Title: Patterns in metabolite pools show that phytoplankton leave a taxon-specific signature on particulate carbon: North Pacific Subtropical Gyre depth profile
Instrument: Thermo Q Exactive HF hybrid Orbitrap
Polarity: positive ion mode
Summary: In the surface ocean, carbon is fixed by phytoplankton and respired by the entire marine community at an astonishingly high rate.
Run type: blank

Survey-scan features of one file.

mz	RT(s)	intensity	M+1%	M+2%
172.108	50	3.2e5	-	-
96.045	50	3.0e5	-	-
139.098	50	2.9e5	-	-
170.093	50	2.6e5	-	-
138.066	50	2.3e5	-	-
145.061	50	2.3e5	-	-
150.103	50	1.9e5	-	-
169.145	50	1.6e5	-	-
155.082	50	1.3e5	-	-
245.066	50	1.2e5	-	-
157.047	50	1.1e5	-	-
188.103	50	1.0e5	-	-
166.098	50	1.0e5	-	-
177.087	50	8.5e4	-	-
199.119	50	6.2e4	-	-
144.138	50	6.1e4	-	-
153.066	50	5.3e4	-	-
167.129	50	2.4e5	-	-
137.082	50	2.3e5	-	-
186.088	50	1.1e5	-	-
107.061	50	7.2e4	-	-
213.983	50	5.9e4	-	-
115.051	50	4.5e5	-	-
156.077	50	2.0e5	-	-
92.035	50	9.5e4	-	-
174.088	50	9.2e4	-	-
172.072	50	6.2e4	-	-
217.071	50	5.5e4	-	-
116.082	51	2.9e5	-	-
199.988	51	2.6e5	-	-
110.522	51	2.2e5	-	-
165.114	51	1.9e5	-	-
160.108	51	1.5e5	-	-
130.061	51	1.3e5	-	-
161.056	51	6.4e4	-	-
339.069	51	5.5e4	-	-
142.939	51	5.2e4	-	-
189.135	51	5.1e4	-	-
133.061	51	2.8e5	-	-
331.100	51	1.1e5	-	-
273.097	51	9.5e4	-	-
141.077	51	5.1e4	-	-
135.077	51	2.1e5	-	-
211.003	51	1.1e5	-	-
291.108	51	6.7e4	-	-
134.967	52	6.1e4	-	-
134.045	52	3.0e5	-	-
171.138	52	1.3e5	-	-
213.282	52	8.3e4	-	-
214.902	52	7.7e4	-	-
216.096	53	2.8e5	-	-
259.148	53	2.3e5	-	-
157.123	53	1.1e5	-	-
157.042	53	1.0e5	-	-
113.097	53	8.1e4	-	-
273.127	53	7.5e4	-	-
119.086	53	6.7e4	-	-
231.116	53	5.8e5	11	-
212.074	53	5.0e5	10	-
447.348	53	3.2e5	-	-
391.033	53	2.1e5	-	-
109.102	53	1.8e5	-	-
185.154	53	1.3e5	-	-
226.053	53	1.3e5	-	-
226.975	53	1.3e5	-	-
214.064	53	1.3e5	-	-
101.097	53	9.4e4	-	-
248.051	53	8.9e4	-	-
102.971	53	8.5e4	-	-
129.128	53	8.1e4	-	-
151.112	53	6.6e4	-	-
237.075	53	6.4e4	-	-
167.070	53	5.3e4	-	-
135.117	53	5.3e4	-	-
137.096	53	5.2e4	-	-
215.164	53	4.9e4	-	-
96.053	53	4.8e5	-	-
219.048	53	4.1e5	13	-
217.089	53	3.9e5	-	-
216.096	53	3.6e5	-	-
199.170	53	3.3e5	14	-
182.136	53	2.6e5	-	-
168.096	53	2.3e5	-	-
95.086	53	2.2e5	-	-
159.011	53	2.0e5	-	-
97.065	53	1.8e5	-	-
223.064	53	1.5e5	-	-
111.117	53	1.5e5	-	-
136.022	53	1.4e5	-	-
214.115	53	1.4e5	-	-
125.096	53	1.3e5	-	-
91.055	53	1.2e5	-	-
160.023	53	1.2e5	-	-
111.081	53	1.1e5	-	-
249.185	53	1.1e5	-	-
142.004	53	1.0e5	-	-
143.070	53	9.8e4	-	-
109.065	53	8.2e4	-	-
183.102	53	7.8e4	-	-
123.044	53	7.7e4	-	-
